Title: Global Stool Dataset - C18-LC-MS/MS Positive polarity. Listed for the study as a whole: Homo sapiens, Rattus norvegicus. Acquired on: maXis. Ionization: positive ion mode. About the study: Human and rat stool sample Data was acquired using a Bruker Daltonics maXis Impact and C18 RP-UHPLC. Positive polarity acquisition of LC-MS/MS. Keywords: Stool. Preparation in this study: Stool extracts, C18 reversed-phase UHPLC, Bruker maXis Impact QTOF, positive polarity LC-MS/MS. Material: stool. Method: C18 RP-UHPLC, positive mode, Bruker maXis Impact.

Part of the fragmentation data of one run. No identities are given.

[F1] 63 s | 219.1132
  84.1059,"112"
  91.0524,"160"
  95.0867,"97"
  107.0609,"250"
  108.0452,"93"
  108.0681,"550"
  109.0870,"87"
  111.0430,"89"
  116.0582,"89"
  117.0607,"144"
  118.0723,"99"
  118.9197,"95"
  133.0536,"104"
  134.0588,"91"
  143.0254,"106"
  150.0535,"166"
  154.0830,"88"
  158.0705,"103"
  159.0782,"194"
  161.0895,"104"
  164.0700,"108"
  167.9809,"91"
  170.0379,"92"
  176.0700,"99"
  177.9292,"95"
  185.0817,"344"
  186.0894,"999"
  187.0882,"231"

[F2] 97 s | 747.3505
  129.1201,"77"
  136.0615,"83"
  147.0744,"164"
  173.1289,"199"
  174.1291,"77"
  201.1280,"121"
  239.1691,"105"
  244.1296,"999"
  245.1324,"120"
  330.1598,"78"
  345.1706,"133"
  359.2528,"87"
  366.9759,"82"
  381.1785,"84"
  384.1631,"148"
  389.0811,"86"
  463.1374,"91"
  468.2096,"80"
  476.2283,"99"
  486.2091,"206"
  487.2050,"105"
  494.4491,"79"
  497.0470,"84"
  504.2198,"79"
  536.1605,"79"
  606.1347,"78"
  732.1655,"89"
  747.3471,"95"

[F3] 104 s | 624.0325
  393.9703,"37"
  475.9941,"31"
  477.9890,"58"
  540.0048,"135"
  558.0147,"61"
  622.0292,"999"
  624.0298,"33"

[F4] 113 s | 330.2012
  78.0783,"81"
  101.0680,"189"
  104.8746,"85"
  114.1286,"76"
  116.0695,"251"
  123.0893,"75"
  130.0837,"80"
  142.1215,"138"
  143.1196,"214"
  144.0637,"100"
  146.0602,"146"
  165.1070,"108"
  170.0561,"86"
  183.1560,"79"
  187.1446,"999"
  188.0704,"371"
  188.1447,"154"
  197.0850,"78"
  204.0168,"75"
  217.1348,"82"
  224.1143,"78"
  235.1473,"77"
  237.0480,"101"
  253.9937,"105"
  266.1030,"80"
  269.1218,"138"
  270.1414,"82"
  321.1494,"81"

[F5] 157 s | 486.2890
  102.0541,"276"
  120.0822,"374"
  129.1021,"278"
  130.0523,"230"
  169.0941,"301"
  180.1168,"217"
  183.1141,"234"
  190.1057,"226"
  199.0768,"213"
  215.1384,"999"
  216.1266,"370"
  219.1096,"326"
  229.1182,"211"
  229.1535,"307"
  230.1297,"215"
  237.0894,"265"
  239.0991,"211"
  240.0993,"263"
  250.0844,"297"
  263.1765,"253"
  272.0879,"226"
  286.1581,"240"
  311.1971,"211"
  316.1856,"311"
  335.1774,"255"
  342.1024,"249"
  406.2261,"253"
  442.2213,"209"

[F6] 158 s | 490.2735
  110.0709,"309"
  126.0747,"220"
  130.0484,"220"
  136.0751,"256"
  142.0691,"222"
  159.0774,"220"
  182.1133,"234"
  183.1131,"271"
  187.1444,"222"
  197.1296,"331"
  198.1145,"367"
  201.1269,"248"
  212.1264,"323"
  213.1278,"299"
  216.1225,"995"
  225.1207,"240"
  229.1175,"369"
  229.1537,"313"
  230.1401,"365"
  233.1328,"236"
  234.1365,"287"
  237.1558,"264"
  263.1761,"404"
  264.1779,"260"
  265.1886,"295"
  291.1702,"313"
  303.0898,"335"
  311.1929,"999"

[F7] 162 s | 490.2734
  110.0717,"358"
  116.0696,"477"
  129.1015,"529"
  136.0783,"353"
  156.0780,"356"
  172.0710,"999"
  172.1097,"426"
  173.1303,"500"
  185.1653,"358"
  187.0712,"344"
  198.1121,"685"
  201.1211,"416"
  205.1022,"349"
  212.1275,"800"
  215.1394,"386"
  216.1206,"706"
  217.1226,"568"
  229.1179,"438"
  229.1532,"391"
  230.1376,"477"
  234.1343,"489"
  263.1745,"767"
  291.1682,"386"
  292.1740,"323"
  307.1600,"377"
  311.1977,"601"
  321.1751,"356"
  490.2807,"400"

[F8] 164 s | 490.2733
  96.0458,"231"
  110.0719,"337"
  120.0815,"266"
  155.0477,"253"
  159.0784,"224"
  164.1058,"259"
  172.0726,"392"
  177.0612,"244"
  181.1667,"228"
  198.1097,"418"
  201.1239,"359"
  210.0842,"228"
  212.1279,"398"
  216.1218,"703"
  230.1126,"239"
  231.1413,"266"
  234.1329,"640"
  243.1375,"496"
  244.1532,"257"
  263.1755,"999"
  275.1026,"220"
  291.1711,"244"
  311.1954,"579"
  329.2074,"261"
  339.1866,"276"
  376.1382,"226"
  406.2259,"381"
  488.1748,"246"

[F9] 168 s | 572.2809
  110.0702,"508"
  117.0653,"339"
  129.1018,"627"
  136.0747,"422"
  145.0605,"325"
  156.0761,"999"
  181.0474,"389"
  183.1108,"411"
  187.1065,"436"
  196.1348,"405"
  215.1172,"314"
  219.0759,"316"
  227.1027,"302"
  229.1504,"682"
  230.1407,"316"
  231.1410,"328"
  239.1734,"300"
  245.1856,"341"
  249.1201,"294"
  255.1484,"469"
  276.1455,"300"
  280.1275,"325"
  323.1944,"849"
  324.1981,"472"
  345.1332,"333"
  353.2085,"297"
  564.2407,"294"
  572.2782,"311"

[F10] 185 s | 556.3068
  101.0721,"465"
  110.0733,"283"
  115.0873,"403"
  127.0855,"511"
  129.1019,"364"
  133.0607,"295"
  139.0482,"364"
  143.0814,"280"
  155.0813,"429"
  157.0607,"281"
  171.1125,"280"
  175.1061,"286"
  186.1210,"407"
  197.1284,"316"
  198.1199,"305"
  199.1115,"364"
  200.1028,"397"
  215.1405,"583"
  226.1169,"699"
  243.1369,"311"
  255.1405,"283"
  260.1593,"275"
  283.1361,"539"
  340.1841,"430"
  357.2108,"999"
  414.2316,"450"
  425.2095,"326"
  556.3047,"289"

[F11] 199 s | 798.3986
  138.0536,"135"
  167.0883,"142"
  187.1071,"720"
  201.1269,"125"
  209.0879,"168"
  215.1424,"122"
  226.1191,"143"
  230.1123,"201"
  268.1650,"214"
  297.1540,"333"
  315.1839,"122"
  343.1980,"151"
  355.1989,"670"
  383.1937,"449"
  384.1922,"165"
  399.1879,"145"
  438.2317,"141"
  439.2361,"128"
  466.2280,"999"
  467.2310,"152"
  468.2299,"140"
  484.2411,"713"
  485.2450,"222"
  594.2888,"355"
  595.2882,"229"
  612.2982,"306"
  613.3004,"141"
  795.3744,"138"

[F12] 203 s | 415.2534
  110.0692,"265"
  120.0812,"272"
  129.1019,"335"
  133.0856,"999"
  143.1167,"257"
  151.0357,"240"
  158.0941,"200"
  159.0622,"244"
  159.1156,"222"
  173.1268,"188"
  177.1110,"323"
  178.0855,"201"
  187.1043,"206"
  197.1280,"239"
  199.1461,"185"
  202.1066,"418"
  203.1093,"185"
  205.0176,"337"
  216.1210,"528"
  217.0789,"292"
  223.0276,"233"
  226.1514,"237"
  241.0395,"290"
  241.1256,"214"
  243.1066,"199"
  290.1374,"413"
  358.1569,"197"
  413.1749,"309"

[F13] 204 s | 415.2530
  110.0686,"477"
  116.0681,"367"
  120.0809,"819"
  129.1017,"547"
  133.0842,"539"
  136.0775,"407"
  142.0620,"437"
  143.1192,"437"
  145.0527,"375"
  157.1306,"390"
  159.1118,"599"
  171.1500,"370"
  172.0787,"400"
  177.1089,"472"
  187.1064,"400"
  201.1196,"452"
  202.1080,"999"
  215.1389,"360"
  216.1228,"467"
  217.1086,"515"
  219.0639,"410"
  223.0260,"427"
  228.1192,"420"
  229.1541,"624"
  231.1117,"874"
  240.1335,"524"
  274.1129,"390"
  290.1337,"692"

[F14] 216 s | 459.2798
  120.0816,"142"
  129.1010,"274"
  130.0861,"139"
  133.0858,"999"
  136.0746,"185"
  159.0904,"189"
  166.0859,"134"
  169.1299,"158"
  171.1482,"144"
  173.0926,"135"
  177.1095,"305"
  201.1201,"289"
  215.1382,"278"
  216.0979,"146"
  217.0798,"152"
  226.1174,"154"
  228.1398,"132"
  229.1200,"139"
  246.0484,"130"
  248.0751,"129"
  295.1307,"154"
  296.0915,"134"
  303.0497,"156"
  311.0925,"131"
  315.2037,"144"
  337.0642,"145"
  415.2456,"147"
  426.2007,"130"

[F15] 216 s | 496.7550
  110.0708,"799"
  120.0808,"999"
  129.1028,"769"
  136.0760,"686"
  143.1206,"422"
  151.0402,"429"
  151.0726,"436"
  156.0088,"426"
  166.0547,"553"
  166.0876,"484"
  173.0933,"539"
  173.1273,"638"
  188.0678,"762"
  192.1024,"467"
  197.1651,"474"
  199.1792,"872"
  200.1391,"429"
  201.1225,"638"
  225.1281,"432"
  227.1075,"443"
  227.1733,"793"
  229.1559,"563"
  255.1112,"645"
  256.0944,"453"
  261.1209,"477"
  309.1468,"449"
  355.1631,"601"
  495.2349,"635"

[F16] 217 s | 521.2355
  120.0803,"379"
  129.1007,"211"
  136.0753,"422"
  173.1299,"229"
  175.0851,"220"
  176.0518,"266"
  183.1145,"228"
  200.1422,"286"
  201.1254,"321"
  202.0681,"237"
  229.1136,"244"
  245.0780,"215"
  249.1208,"356"
  264.1212,"252"
  279.0792,"999"
  280.0861,"227"
  296.1427,"328"
  305.0948,"636"
  322.1615,"731"
  329.0950,"485"
  331.1086,"269"
  334.1564,"212"
  346.1619,"229"
  365.1737,"306"
  382.1826,"795"
  400.1949,"374"
  425.1862,"324"
  485.2110,"412"

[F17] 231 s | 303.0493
  91.0562,"134"
  112.0865,"106"
  120.0785,"208"
  121.0892,"136"
  136.0738,"251"
  136.1103,"155"
  137.0139,"100"
  139.0855,"114"
  142.1307,"93"
  146.0592,"108"
  149.0569,"105"
  162.0907,"94"
  164.0694,"180"
  180.1012,"999"
  181.1051,"108"
  201.0562,"100"
  219.1429,"86"
  228.0898,"120"
  229.0963,"86"
  232.1269,"90"
  240.0941,"121"
  243.0714,"92"
  247.0972,"88"
  255.1101,"101"
  259.1086,"92"
  269.1108,"95"
  270.0671,"91"
  273.1154,"95"

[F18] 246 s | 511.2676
  116.0716,"213"
  120.0820,"368"
  129.1020,"372"
  130.0487,"182"
  136.0752,"238"
  155.1184,"217"
  158.0941,"217"
  166.0862,"176"
  173.1279,"159"
  177.1022,"216"
  183.1117,"325"
  187.1063,"173"
  187.1455,"182"
  199.0710,"155"
  200.1384,"999"
  201.1247,"151"
  205.0979,"213"
  209.0893,"252"
  215.1404,"231"
  226.1162,"217"
  228.1306,"305"
  229.1517,"152"
  240.1344,"190"
  244.1268,"182"
  275.1747,"177"
  286.1432,"179"
  292.1253,"188"
  344.1526,"158"

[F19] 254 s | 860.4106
  173.1283,"174"
  182.0769,"138"
  199.1065,"121"
  201.1239,"168"
  213.1229,"110"
  215.1370,"120"
  227.1004,"322"
  229.1550,"128"
  244.1234,"117"
  258.1041,"107"
  261.1197,"138"
  302.1712,"142"
  315.1467,"424"
  316.1304,"243"
  333.1527,"259"
  355.1619,"586"
  397.1641,"145"
  402.2291,"144"
  427.2160,"113"
  456.2114,"191"
  528.2656,"119"
  542.2206,"165"
  559.2494,"999"
  559.3474,"131"
  560.2545,"143"
  656.3201,"151"
  660.2984,"170"
  860.4106,"313"

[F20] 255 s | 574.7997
  101.0687,"324"
  110.0701,"346"
  120.0798,"999"
  129.1017,"735"
  136.0759,"516"
  152.0713,"331"
  166.0844,"361"
  181.0936,"301"
  182.0777,"396"
  185.0904,"563"
  187.1085,"421"
  199.1101,"453"
  201.1214,"364"
  215.1375,"682"
  217.0926,"396"
  233.1682,"458"
  240.1310,"369"
  253.1292,"297"
  263.1382,"429"
  265.1205,"297"
  272.1232,"324"
  297.1579,"381"
  310.1696,"297"
  329.1542,"329"
  379.1712,"301"
  387.1974,"449"
  406.7329,"297"
  573.2286,"301"

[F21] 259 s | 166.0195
  84.9043,"25"
  94.0592,"27"
  95.0343,"23"
  96.0018,"21"
  96.9957,"22"
  97.0085,"20"
  98.9711,"23"
  99.0134,"30"
  103.0527,"20"
  105.0460,"87"
  106.0529,"54"
  107.0535,"22"
  108.0424,"67"
  109.0446,"27"
  110.0073,"37"
  111.0145,"34"
  119.9927,"20"
  120.9723,"24"
  121.0419,"23"
  124.0895,"27"
  124.9960,"36"
  133.0399,"72"
  134.0474,"371"
  135.0502,"62"
  137.0162,"606"
  138.0215,"78"
  139.0090,"62"
  166.0187,"999"

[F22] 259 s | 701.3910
  120.0804,"51"
  124.0790,"31"
  129.1026,"50"
  136.0769,"39"
  138.0884,"42"
  163.0326,"29"
  171.1126,"27"
  172.1123,"26"
  173.1293,"26"
  187.1059,"30"
  201.1202,"29"
  213.1143,"27"
  215.1378,"36"
  221.1037,"27"
  229.1229,"32"
  235.1056,"36"
  245.1062,"28"
  261.1270,"26"
  309.1307,"27"
  361.1485,"27"
  401.1773,"26"
  409.1955,"29"
  446.1753,"25"
  480.1572,"26"
  485.2824,"43"
  698.3653,"31"
  699.2971,"30"
  701.3922,"999"

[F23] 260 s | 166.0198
  66.9796,"30"
  93.1276,"36"
  96.9977,"29"
  105.0444,"133"
  106.0294,"66"
  106.0530,"63"
  107.0350,"33"
  108.0447,"41"
  111.0128,"90"
  120.9954,"31"
  124.0127,"28"
  124.9927,"91"
  133.0388,"94"
  133.8861,"34"
  134.0479,"501"
  135.0525,"54"
  137.0158,"933"
  138.0018,"102"
  138.0230,"160"
  139.0121,"99"
  140.1069,"30"
  140.9151,"29"
  144.0445,"33"
  148.0174,"44"
  151.0069,"35"
  166.0189,"999"

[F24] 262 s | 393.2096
  97.0290,"501"
  99.0424,"374"
  103.0544,"530"
  120.0793,"430"
  129.1013,"351"
  133.0810,"355"
  138.0680,"397"
  153.0509,"339"
  156.0776,"378"
  159.0908,"358"
  180.1035,"999"
  181.1062,"384"
  188.0699,"342"
  197.1102,"348"
  199.1845,"400"
  236.0353,"592"
  251.0894,"456"
  252.0956,"374"
  295.1089,"358"
  303.1393,"462"
  311.0947,"339"
  320.1880,"397"
  327.1555,"339"
  341.1416,"514"
  346.2034,"403"
  347.1689,"898"
  391.1907,"800"
  393.2037,"664"

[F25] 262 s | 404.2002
  103.0504,"192"
  110.0706,"299"
  120.0803,"272"
  133.0650,"207"
  138.0885,"225"
  148.1141,"192"
  150.0881,"202"
  156.0761,"253"
  161.0580,"190"
  166.0900,"200"
  167.0357,"253"
  181.1331,"198"
  191.0677,"415"
  196.0944,"223"
  198.0959,"266"
  205.0525,"213"
  209.0788,"194"
  209.0974,"213"
  214.1078,"230"
  223.0627,"327"
  249.0882,"215"
  250.0899,"190"
  284.1276,"217"
  285.1257,"287"
  317.1165,"196"
  331.1371,"194"
  401.6961,"213"
  404.2029,"999"

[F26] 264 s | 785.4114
  120.0802,"34"
  136.0746,"28"
  143.1180,"49"
  158.0947,"27"
  159.0777,"27"
  173.0968,"30"
  182.0797,"33"
  223.1003,"29"
  228.1357,"43"
  231.0928,"25"
  233.1519,"32"
  244.1270,"27"
  244.1668,"27"
  272.1252,"36"
  290.1490,"29"
  302.1052,"30"
  305.1421,"29"
  342.1288,"28"
  367.1009,"32"
  416.1001,"34"
  420.1904,"35"
  422.1390,"25"
  455.1845,"34"
  537.2847,"26"
  645.1432,"29"
  783.2802,"28"
  783.3341,"30"
  785.4112,"999"

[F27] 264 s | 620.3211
  120.0813,"146"
  125.9895,"108"
  129.1012,"132"
  136.0734,"106"
  185.0910,"93"
  196.1429,"128"
  197.1279,"124"
  204.9729,"112"
  226.1530,"121"
  229.1175,"77"
  245.1123,"162"
  269.9350,"78"
  289.9441,"121"
  331.9525,"226"
  343.1611,"193"
  351.9587,"133"
  353.9570,"98"
  393.9701,"225"
  413.9762,"131"
  415.9669,"182"
  455.9886,"371"
  457.9816,"102"
  475.9904,"251"
  477.9879,"386"
  540.0048,"999"
  558.0159,"347"
  559.0125,"80"
  609.3323,"97"

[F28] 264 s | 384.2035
  119.0486,"548"
  119.0821,"532"
  120.0816,"730"
  124.0763,"527"
  129.1006,"527"
  130.0641,"751"
  133.0862,"644"
  135.0777,"604"
  137.0612,"679"
  138.1314,"553"
  148.0415,"578"
  150.0898,"517"
  161.0413,"522"
  180.1000,"619"
  186.0942,"543"
  190.0968,"578"
  199.0681,"588"
  202.0831,"568"
  203.0660,"502"
  214.0961,"604"
  219.0788,"654"
  233.0681,"532"
  243.1073,"532"
  265.1015,"553"
  271.1483,"512"
  310.1066,"517"
  381.6994,"568"
  382.1667,"999"

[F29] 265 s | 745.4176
  120.0818,"22"
  129.1033,"37"
  134.0909,"23"
  136.0751,"39"
  159.0914,"22"
  163.0376,"22"
  167.1161,"22"
  189.1228,"28"
  197.1273,"22"
  199.1409,"22"
  207.0867,"22"
  229.1541,"38"
  241.0845,"21"
  243.1412,"23"
  271.1375,"25"
  284.1882,"23"
  286.1338,"23"
  297.1480,"23"
  298.1100,"24"
  302.1020,"22"
  315.1560,"22"
  323.1754,"23"
  345.1888,"22"
  355.2283,"22"
  521.2304,"30"
  742.3915,"47"
  743.2561,"29"
  745.4162,"999"

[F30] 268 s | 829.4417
  129.1000,"24"
  147.0787,"15"
  155.0672,"11"
  156.0755,"15"
  166.0947,"12"
  170.0979,"14"
  173.0905,"11"
  181.0473,"21"
  182.0829,"16"
  214.1230,"15"
  229.1532,"23"
  237.1284,"12"
  247.1133,"16"
  247.1352,"15"
  263.1471,"14"
  274.1155,"13"
  303.1388,"15"
  303.1698,"15"
  304.1253,"14"
  365.1778,"15"
  400.1902,"12"
  415.2380,"16"
  433.2064,"15"
  542.2548,"12"
  670.2285,"14"
  710.2990,"12"
  809.4648,"12"
  829.4422,"999"

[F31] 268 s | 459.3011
  120.0829,"141"
  136.0737,"137"
  159.0894,"127"
  166.0863,"574"
  173.1346,"131"
  180.1008,"345"
  187.1051,"128"
  193.0962,"160"
  206.1153,"177"
  207.1102,"164"
  208.1209,"149"
  213.1270,"172"
  215.1418,"126"
  221.1280,"516"
  222.1329,"136"
  223.1455,"175"
  249.1562,"157"
  262.1911,"182"
  274.0951,"172"
  290.2263,"215"
  311.2004,"141"
  329.2138,"176"
  330.1772,"139"
  330.2057,"141"
  335.2201,"999"
  336.2209,"261"
  347.2239,"131"
  459.2979,"435"

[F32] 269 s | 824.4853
  129.1227,"198"
  133.0844,"999"
  155.0725,"244"
  177.1113,"329"
  209.0948,"179"
  212.1014,"192"
  215.1356,"238"
  228.1337,"291"
  229.1560,"247"
  236.0413,"192"
  265.1688,"177"
  266.1655,"234"
  283.1750,"247"
  284.0940,"188"
  305.1535,"209"
  331.0740,"242"
  350.1424,"207"
  362.1757,"171"
  385.1034,"200"
  430.2601,"261"
  439.1470,"204"
  462.1144,"245"
  467.1295,"198"
  652.2486,"190"
  697.3470,"183"
  807.4594,"249"
  811.1057,"192"
  824.4850,"579"

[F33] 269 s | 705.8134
  120.0804,"408"
  130.0637,"189"
  136.0752,"722"
  145.0582,"204"
  165.0542,"597"
  176.0891,"162"
  182.0815,"775"
  188.1012,"142"
  201.1232,"130"
  217.1006,"213"
  229.1560,"218"
  234.1237,"999"
  240.1371,"183"
  260.0882,"367"
  262.1203,"356"
  282.1453,"212"
  295.1633,"359"
  296.1681,"149"
  327.1665,"135"
  359.1706,"426"
  360.1758,"206"
  373.1744,"145"
  392.1907,"148"
  402.1615,"139"
  410.2033,"157"
  525.2290,"352"
  526.2319,"159"
  596.2687,"145"

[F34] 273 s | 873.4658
  129.0996,"29"
  159.0886,"24"
  169.0971,"17"
  173.1285,"18"
  187.0720,"18"
  201.1218,"16"
  203.1006,"19"
  204.0900,"17"
  209.1001,"16"
  244.1317,"18"
  266.1030,"15"
  273.1154,"16"
  274.1472,"16"
  283.1332,"16"
  289.1497,"20"
  303.1667,"14"
  315.0870,"13"
  328.2036,"13"
  341.1428,"15"
  360.1411,"13"
  413.1947,"16"
  419.2388,"16"
  429.1112,"15"
  475.1344,"14"
  554.2811,"16"
  613.3105,"15"
  640.3318,"14"
  873.4651,"999"

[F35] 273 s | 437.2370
  99.0441,"640"
  100.0540,"426"
  110.0712,"414"
  120.0797,"671"
  123.0481,"398"
  129.1021,"438"
  133.0851,"714"
  136.0745,"435"
  144.0781,"518"
  155.0708,"441"
  180.1015,"999"
  181.1035,"454"
  204.1030,"490"
  208.0997,"527"
  208.1355,"420"
  241.0937,"466"
  245.1396,"533"
  261.1284,"904"
  303.1418,"420"
  331.1758,"398"
  347.1646,"524"
  349.1838,"401"
  375.2002,"864"
  391.2007,"591"
  393.2041,"980"
  434.2920,"561"
  435.2185,"595"
  437.2339,"965"

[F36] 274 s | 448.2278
  108.0787,"176"
  120.0826,"273"
  124.0707,"165"
  126.0545,"319"
  129.1012,"193"
  136.0746,"471"
  147.0891,"155"
  159.0907,"302"
  164.1039,"221"
  168.1012,"140"
  173.1266,"166"
  180.1007,"456"
  181.0608,"140"
  187.1061,"391"
  200.1357,"171"
  219.0809,"136"
  226.1554,"141"
  236.0311,"136"
  243.1111,"177"
  245.1867,"142"
  269.1896,"154"
  301.1556,"146"
  303.1714,"155"
  322.2122,"384"
  433.3290,"353"
  445.7178,"254"
  446.2214,"221"
  448.2280,"999"

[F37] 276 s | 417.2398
  110.0723,"193"
  120.0821,"188"
  130.0646,"246"
  144.0790,"270"
  159.0899,"648"
  164.0667,"239"
  170.0592,"477"
  175.0794,"186"
  180.0999,"334"
  181.0493,"274"
  187.0851,"494"
  193.0975,"362"
  200.1405,"355"
  231.1657,"248"
  232.1070,"295"
  249.1588,"226"
  250.0806,"188"
  255.1475,"367"
  257.1331,"186"
  268.1658,"203"
  272.1383,"623"
  272.1729,"344"
  273.1483,"196"
  285.1591,"193"
  293.1466,"188"
  294.1550,"999"
  333.1243,"210"
  402.2081,"191"

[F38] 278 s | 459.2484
  99.0418,"373"
  111.0428,"512"
  133.0834,"655"
  136.0706,"844"
  154.0941,"312"
  155.0673,"349"
  157.0854,"397"
  159.0876,"637"
  180.1011,"999"
  186.1296,"368"
  195.1115,"325"
  197.1298,"397"
  199.1804,"365"
  207.1119,"474"
  209.1296,"314"
  221.1275,"570"
  243.1180,"333"
  261.1275,"376"
  305.1630,"400"
  306.1255,"312"
  335.2221,"780"
  349.1846,"490"
  391.1946,"631"
  393.2068,"543"
  419.2210,"373"
  435.2168,"655"
  437.2318,"519"
  443.0673,"346"

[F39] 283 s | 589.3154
  110.0721,"65"
  120.0794,"70"
  129.1021,"89"
  133.0660,"53"
  133.0864,"135"
  136.0731,"67"
  173.1249,"53"
  177.1143,"67"
  187.1068,"76"
  201.1228,"196"
  217.1015,"58"
  229.1181,"90"
  229.1526,"62"
  244.1381,"50"
  277.0984,"79"
  303.1641,"51"
  342.1430,"52"
  344.1422,"64"
  375.1557,"52"
  393.2086,"110"
  437.2297,"110"
  438.2332,"57"
  464.1940,"63"
  586.3022,"316"
  586.8049,"328"
  587.3050,"55"
  587.8049,"75"
  589.3123,"999"

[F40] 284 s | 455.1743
  120.0794,"102"
  129.1015,"54"
  130.0645,"44"
  136.0747,"122"
  164.0702,"510"
  165.0712,"35"
  166.0854,"154"
  167.0266,"52"
  185.1640,"58"
  227.0968,"35"
  258.0667,"40"
  270.0684,"119"
  284.0866,"47"
  312.0792,"218"
  313.0838,"32"
  330.0893,"999"
  331.0923,"129"
  332.0917,"77"
  455.1725,"54"

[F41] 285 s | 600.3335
  110.0700,"285"
  111.0409,"298"
  120.0786,"253"
  129.1019,"237"
  132.1037,"252"
  133.0859,"999"
  168.1030,"259"
  177.1109,"351"
  180.1015,"396"
  203.0660,"339"
  217.1017,"546"
  227.1741,"300"
  243.1298,"376"
  261.1300,"647"
  284.1336,"257"
  287.1499,"318"
  303.1525,"376"
  305.1576,"819"
  345.1818,"240"
  349.1872,"668"
  350.1905,"268"
  393.2091,"605"
  419.2212,"237"
  437.2344,"897"
  503.2504,"250"
  525.2888,"224"
  597.3226,"359"
  598.3342,"355"

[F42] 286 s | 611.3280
  110.0720,"49"
  120.0802,"57"
  129.1016,"62"
  133.0870,"104"
  136.0746,"71"
  285.1403,"46"
  287.1469,"51"
  299.1337,"59"
  305.1560,"56"
  343.1647,"399"
  344.1707,"400"
  345.1747,"95"
  349.1778,"114"
  350.1864,"46"
  393.2083,"120"
  394.2122,"45"
  437.2339,"106"
  466.2344,"71"
  467.2369,"64"
  468.2446,"46"
  469.2488,"77"
  484.2422,"75"
  591.3172,"67"
  608.3187,"265"
  608.8171,"260"
  609.3223,"230"
  609.8198,"80"
  611.3240,"999"

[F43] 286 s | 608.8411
  120.0785,"79"
  129.1007,"94"
  133.0853,"339"
  136.0731,"123"
  166.0870,"78"
  171.0788,"100"
  177.1125,"89"
  199.0963,"81"
  261.1290,"152"
  299.1376,"95"
  305.1573,"114"
  343.1644,"999"
  344.1716,"672"
  344.2135,"90"
  345.1752,"189"
  349.1833,"129"
  393.2107,"170"
  437.2360,"128"
  466.2307,"220"
  469.2528,"105"
  470.2578,"83"
  481.2617,"173"
  484.2454,"168"
  485.2515,"78"
  565.2980,"91"
  586.3026,"88"
  586.7956,"88"
  591.3144,"153"

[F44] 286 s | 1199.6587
  117.0907,"28"
  133.0852,"45"
  144.0614,"28"
  147.1121,"53"
  187.1060,"30"
  222.0614,"29"
  243.0828,"27"
  244.1141,"27"
  247.1127,"29"
  275.1260,"35"
  322.1545,"28"
  329.1744,"27"
  372.2071,"28"
  402.0651,"45"
  406.2180,"28"
  411.6766,"30"
  480.1447,"30"
  562.1646,"34"
  654.3197,"35"
  686.2289,"28"
  833.8082,"28"
  905.6440,"27"
  960.5768,"27"
  1008.9338,"28"
  1179.5104,"32"
  1195.2296,"28"
  1196.3638,"30"
  1199.6595,"999"

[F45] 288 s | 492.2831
  120.0799,"999"
  122.0627,"391"
  129.1016,"455"
  133.0866,"699"
  144.0754,"428"
  155.0818,"382"
  156.0737,"351"
  159.0881,"746"
  165.0571,"394"
  166.0887,"446"
  173.0552,"406"
  173.1269,"767"
  181.0996,"339"
  202.1265,"348"
  207.1142,"498"
  221.1391,"342"
  224.1380,"336"
  235.0675,"376"
  255.1436,"379"
  277.0909,"446"
  362.1844,"382"
  368.1262,"541"
  377.2091,"357"
  431.3176,"425"
  449.1814,"379"
  469.2400,"364"
  489.2602,"360"
  490.1981,"400"

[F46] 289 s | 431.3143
  107.0853,"244"
  120.0813,"340"
  121.1027,"289"
  124.0725,"233"
  126.0889,"293"
  135.1132,"252"
  137.0661,"403"
  141.1002,"295"
  147.1140,"311"
  149.1309,"393"
  159.0915,"354"
  173.0928,"397"
  180.0994,"743"
  181.1022,"364"
  188.0703,"739"
  193.0948,"708"
  194.0966,"336"
  199.1805,"397"
  211.0746,"235"
  257.1256,"305"
  272.0975,"235"
  289.1974,"240"
  297.2224,"430"
  303.1962,"377"
  308.1740,"663"
  315.2324,"321"
  318.1785,"252"
  431.3158,"999"

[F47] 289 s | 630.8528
  111.0421,"304"
  129.1020,"576"
  133.0860,"999"
  135.0940,"306"
  147.0774,"377"
  151.0778,"308"
  177.1181,"306"
  221.1371,"381"
  227.1057,"332"
  235.1051,"310"
  243.1257,"338"
  277.0995,"411"
  287.1499,"328"
  305.1506,"558"
  343.1609,"365"
  346.1795,"286"
  349.1807,"797"
  373.1769,"377"
  375.1984,"304"
  387.1528,"294"
  393.2065,"798"
  437.2321,"538"
  453.2105,"288"
  481.2624,"723"
  525.2849,"332"
  569.3137,"288"
  599.3083,"294"
  608.3153,"393"

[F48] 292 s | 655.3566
  111.0433,"48"
  129.1010,"32"
  133.0856,"97"
  155.0701,"46"
  173.0793,"29"
  175.0950,"27"
  177.1112,"75"
  180.1030,"28"
  187.1421,"27"
  199.0985,"28"
  217.1041,"27"
  261.1258,"26"
  277.0991,"31"
  287.1463,"25"
  293.1583,"27"
  305.1547,"75"
  331.1737,"35"
  349.1868,"40"
  393.2082,"75"
  419.2266,"27"
  437.2333,"53"
  481.2646,"40"
  525.2885,"34"
  652.3436,"234"
  652.8432,"207"
  653.3441,"154"
  653.8445,"58"
  655.3508,"999"

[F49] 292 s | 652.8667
  120.0796,"204"
  129.1016,"203"
  133.0856,"999"
  136.0749,"177"
  137.0600,"175"
  143.1203,"243"
  155.0710,"184"
  170.1182,"187"
  177.1110,"426"
  217.1029,"324"
  221.1390,"313"
  228.1304,"184"
  229.1493,"307"
  261.1306,"313"
  277.0956,"192"
  283.1747,"202"
  305.1577,"377"
  313.1160,"182"
  349.1828,"416"
  393.2117,"481"
  437.2347,"621"
  478.1992,"172"
  481.2601,"198"
  525.2900,"373"
  526.2911,"245"
  569.3098,"174"
  630.3369,"193"
  630.8278,"244"

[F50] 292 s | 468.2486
  156.0744,"41"
  180.0999,"40"
  271.1430,"66"
  285.1585,"165"
  286.1607,"51"
  343.1645,"232"
  344.1723,"999"
  345.1745,"262"
  346.1777,"33"
  347.1688,"36"
  468.2477,"132"

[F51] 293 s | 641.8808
  99.0421,"172"
  113.0594,"277"
  133.0863,"999"
  136.0777,"180"
  147.0744,"170"
  155.0725,"325"
  159.0938,"260"
  173.0797,"175"
  173.1302,"197"
  177.1131,"459"
  215.1399,"211"
  217.1019,"318"
  239.1485,"299"
  247.1076,"194"
  261.1328,"456"
  305.1583,"446"
  349.1829,"392"
  357.1878,"168"
  371.2232,"240"
  393.2113,"410"
  394.2122,"251"
  437.2329,"693"
  453.1815,"170"
  457.2239,"201"
  481.2602,"303"
  516.2389,"170"
  525.2905,"183"
  565.2781,"170"
